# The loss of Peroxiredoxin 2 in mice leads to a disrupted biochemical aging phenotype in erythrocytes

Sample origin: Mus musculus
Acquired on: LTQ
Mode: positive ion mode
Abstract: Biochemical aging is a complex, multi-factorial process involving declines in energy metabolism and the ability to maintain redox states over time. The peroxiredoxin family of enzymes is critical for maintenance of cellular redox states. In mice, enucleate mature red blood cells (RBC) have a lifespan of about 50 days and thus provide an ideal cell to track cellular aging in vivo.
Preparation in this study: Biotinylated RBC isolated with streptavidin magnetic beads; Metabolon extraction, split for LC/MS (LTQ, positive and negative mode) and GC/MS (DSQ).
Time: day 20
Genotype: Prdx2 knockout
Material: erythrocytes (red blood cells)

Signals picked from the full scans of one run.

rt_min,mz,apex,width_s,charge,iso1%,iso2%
5.86,689.6,7.9e3,4,-,-,-
5.86,768.4,5.4e4,4,1,45,-
5.86,888.3,2.5e4,3,-,-,-
5.86,285.3,2.4e4,3,-,-,-
5.86,822.9,2.2e4,3,-,-,-
5.86,842.6,1.9e4,4,-,-,-
5.86,342.5,1.6e4,2,-,-,-
5.86,851.7,1.2e4,9,-,-,-
5.86,932.5,1.2e4,3,-,-,-
5.86,707.8,8.7e3,4,-,-,-
5.86,648.4,8.1e3,3,-,-,-
5.86,612.2,6.8e3,7,-,-,-
5.86,516.5,6.5e3,5,-,-,-
5.87,601.6,4.0e4,2,1,30,-
5.87,579.5,2.7e4,2,-,-,-
5.87,838.2,2.1e4,3,-,-,-
5.87,316.2,1.6e4,3,-,-,-
5.87,555.5,1.3e4,2,-,-,-
5.87,884.4,1.1e4,4,-,-,-
5.87,263.2,1.1e4,4,-,-,-
5.87,558.4,8.9e3,7,-,-,-
5.87,493.3,8.4e3,6,-,-,-
5.87,883.5,8.1e3,3,-,-,-
5.87,664.5,8.1e3,10,-,-,-
5.87,672.4,7.5e3,5,-,-,-
5.87,748.3,7.1e3,8,-,-,-
5.88,866.9,2.1e4,2,-,-,-
5.88,626.5,1.7e4,2,-,-,-
5.88,358.3,1.6e4,6,-,-,-
5.88,213.2,1.6e4,3,-,-,-
5.88,286.3,1.4e4,4,-,-,-
5.88,472.3,1.3e4,6,-,-,-
5.88,295.2,1.2e4,8,-,-,-
5.88,309.3,1.2e4,7,-,-,-
5.88,292.3,1.1e4,2,-,-,-
5.88,990.6,1.0e4,3,-,-,-
5.88,710.6,8.1e3,3,-,-,-
5.88,510.2,3.6e4,4,1,46,-
5.88,466.3,2.3e4,4,-,-,-
5.88,927.4,2.0e4,2,-,-,-
5.88,848.5,1.8e4,8,1,57,-
5.88,536.4,1.7e4,4,-,-,-
5.88,885.4,1.2e4,4,-,-,-
5.88,843.5,1.2e4,6,-,-,-
5.88,688.6,9.4e3,2,-,-,-
5.88,894.6,8.5e3,6,-,-,-
5.88,718.9,8.0e3,4,-,-,-
5.88,252.2,7.3e3,5,-,-,-
5.88,704.5,6.5e3,2,-,-,-
5.89,818.6,3.9e4,2,-,-,-
5.89,535.5,2.4e4,3,-,-,-
5.89,721.8,1.9e4,4,-,-,-
5.89,611.1,1.4e4,2,-,-,-
5.89,726.5,1.3e4,4,-,-,-
5.89,866.0,1.3e4,11,-,-,-
5.89,592.6,1.2e4,4,-,-,-
5.89,543.2,9.2e3,3,-,-,-
5.89,706.5,8.8e3,5,-,-,-
5.89,745.4,8.4e3,3,-,-,-
5.89,636.3,7.5e3,4,-,-,-
5.89,546.3,7.1e3,2,-,-,-
5.90,806.4,5.5e4,3,-,-,-
5.90,831.2,4.9e4,5,-,-,-
5.90,794.6,3.8e4,3,-,-,-
5.90,826.7,3.5e4,2,-,-,-
5.90,463.9,3.3e4,2,-,-,-
5.90,830.3,2.5e4,5,-,-,-
5.90,520.2,2.4e4,2,-,-,-
5.90,513.5,2.2e4,2,-,-,-
5.90,177.0,2.1e4,13,-,-,-
5.90,317.4,1.6e4,4,-,-,-
5.90,281.2,1.6e4,3,-,-,-
5.90,724.5,1.6e4,3,-,-,-
5.90,892.1,1.4e4,2,-,-,-
5.90,193.1,1.4e4,2,-,-,-
5.90,538.7,1.0e4,4,-,-,-
5.90,752.4,9.8e3,6,-,-,-
5.90,540.3,5.8e3,5,-,-,-
5.91,830.8,5.3e4,3,-,-,-
5.91,404.4,3.8e4,3,-,-,-
5.91,776.6,3.5e4,3,-,-,-
5.91,519.7,3.4e4,3,1,52,-
5.91,425.7,3.4e4,4,-,-,-
5.91,779.1,3.3e4,2,-,-,-
5.91,896.8,3.3e4,4,-,-,-
5.91,147.2,3.3e4,4,-,-,-
5.91,777.8,3.1e4,2,1,62,-
5.91,697.6,2.6e4,2,1,46,-
5.91,926.5,2.4e4,6,-,-,-
5.91,337.1,2.0e4,4,-,-,-
5.91,421.2,1.9e4,9,-,-,-
5.91,609.9,1.6e4,2,-,-,-
5.91,481.2,1.6e4,5,-,-,-
5.91,557.9,1.5e4,5,-,-,-
5.91,823.8,1.4e4,2,-,-,-
5.91,912.3,1.3e4,5,-,-,-
5.91,775.7,1.3e4,3,-,-,-
5.91,625.9,1.3e4,4,-,-,-
5.91,524.5,1.1e4,2,-,-,-
5.91,613.5,1.1e4,2,-,-,-
5.91,320.8,8.6e3,3,-,-,-
5.91,566.2,6.9e3,4,-,-,-
5.91,446.4,6.6e3,5,-,-,-
5.91,643.5,5.9e3,3,-,-,-
5.91,824.4,4.5e4,3,-,-,-
5.91,825.4,4.3e4,5,-,-,-
5.91,926.9,2.4e4,2,-,-,-
5.91,459.4,2.4e4,7,-,-,-
5.91,490.3,2.0e4,4,-,-,-
5.91,345.2,1.9e4,4,-,-,-
5.91,779.6,1.8e4,4,-,-,-
5.91,492.4,1.3e4,3,-,-,-
5.91,267.2,1.2e4,4,-,-,-
5.91,556.4,1.1e4,2,-,-,-
5.91,630.2,1.0e4,4,-,-,-
5.91,518.2,9.9e3,3,-,-,-
5.91,721.0,8.5e3,6,-,-,-
5.91,564.5,7.6e3,8,-,-,-
5.91,552.2,5.7e3,3,-,-,-
5.92,675.4,5.2e4,4,1,42,-
5.92,371.2,3.8e4,2,-,-,-
5.92,310.4,2.4e4,2,-,-,-
5.92,475.4,2.4e4,4,-,-,-
5.92,911.7,2.3e4,4,-,-,-
5.92,519.2,1.9e4,3,-,-,-
5.92,486.2,1.7e4,2,-,-,-
5.92,245.2,1.7e4,8,-,-,-
5.92,644.1,1.4e4,4,-,-,-
5.92,877.6,1.3e4,8,-,-,-
5.92,526.2,1.2e4,4,-,-,-
5.92,528.4,1.1e4,5,-,-,-
5.92,328.2,1.1e4,4,-,-,-
5.92,290.2,1.1e4,7,-,-,-
5.92,116.2,1.0e4,6,-,-,-
5.92,296.2,1.0e4,14,-,-,-
5.92,732.6,8.1e3,4,-,-,-
5.92,637.7,7.3e3,5,-,-,-
5.92,790.5,5.2e4,7,1,56,-
5.92,435.5,4.5e4,7,1,32,-
5.92,402.4,3.5e4,5,-,-,-
5.92,160.4,2.6e4,4,-,-,-
5.92,476.2,2.1e4,2,-,-,-
5.92,315.2,1.9e4,2,-,-,-
5.92,230.3,1.8e4,3,-,-,-
5.92,955.6,1.8e4,4,-,-,-
5.92,429.1,1.6e4,4,-,-,-
5.92,211.2,1.5e4,4,-,-,-
5.92,379.4,1.4e4,4,-,-,-
5.92,876.4,1.4e4,4,-,-,-
5.92,104.2,1.4e4,14,-,-,-
5.92,642.9,1.3e4,4,-,-,-
5.92,430.1,1.3e4,3,-,-,-
5.92,469.3,1.3e4,4,-,-,-
5.92,231.2,1.1e4,4,-,-,-
5.92,842.3,1.1e4,5,-,-,-
5.92,243.2,1.0e4,4,-,-,-
5.92,238.2,1.0e4,10,-,-,-
5.92,909.8,9.8e3,4,-,-,-
5.92,289.3,9.2e3,6,-,-,-
5.92,548.6,8.6e3,2,-,-,-
5.92,595.2,5.7e3,4,-,-,-
5.93,477.8,4.1e4,3,1,40,-
5.93,770.5,4.0e4,7,1,47,-
5.93,194.9,2.1e4,7,-,-,-
5.93,852.4,2.0e4,7,-,-,-
5.93,251.2,1.9e4,4,-,-,-
5.93,443.4,1.5e4,3,-,-,-
5.93,466.0,1.4e4,4,-,-,-
5.93,321.3,1.3e4,4,-,-,-
5.93,326.3,1.3e4,3,-,-,-
5.93,940.4,1.3e4,3,-,-,-
5.93,889.3,1.3e4,3,-,-,-
5.93,859.5,1.2e4,4,-,-,-
5.93,270.3,1.2e4,4,-,-,-
5.93,766.6,9.7e3,6,-,-,-
5.93,294.3,9.7e3,12,-,-,-
5.93,233.2,9.2e3,3,-,-,-
5.93,282.1,8.1e3,4,-,-,-
5.93,350.5,7.1e3,3,-,-,-
5.94,838.5,3.4e4,4,1,56,-
5.94,821.7,2.3e4,9,-,-,-
5.94,844.2,2.0e4,5,-,-,-
5.94,288.2,1.3e4,4,-,-,-
5.94,546.9,1.3e4,6,-,-,-
5.94,600.4,1.3e4,5,-,-,-
5.94,609.4,9.2e3,4,-,-,-
5.94,750.0,8.4e3,5,-,-,-
5.94,872.5,8.3e3,4,-,-,-
5.94,162.2,8.2e3,4,-,-,-
5.94,145.1,7.4e3,6,-,-,-
5.94,293.4,7.3e3,4,-,-,-
5.94,464.3,6.9e3,3,-,-,-
5.95,437.2,2.1e4,3,-,-,-
5.95,434.5,2.0e4,2,-,-,-
5.95,793.9,1.7e4,2,-,-,-
5.95,634.3,1.7e4,4,1,48,-
5.95,183.2,1.6e4,20,-,-,-
5.95,370.0,1.4e4,3,-,-,-
5.95,216.3,1.4e4,5,-,-,-
5.95,188.2,1.4e4,20,-,-,-
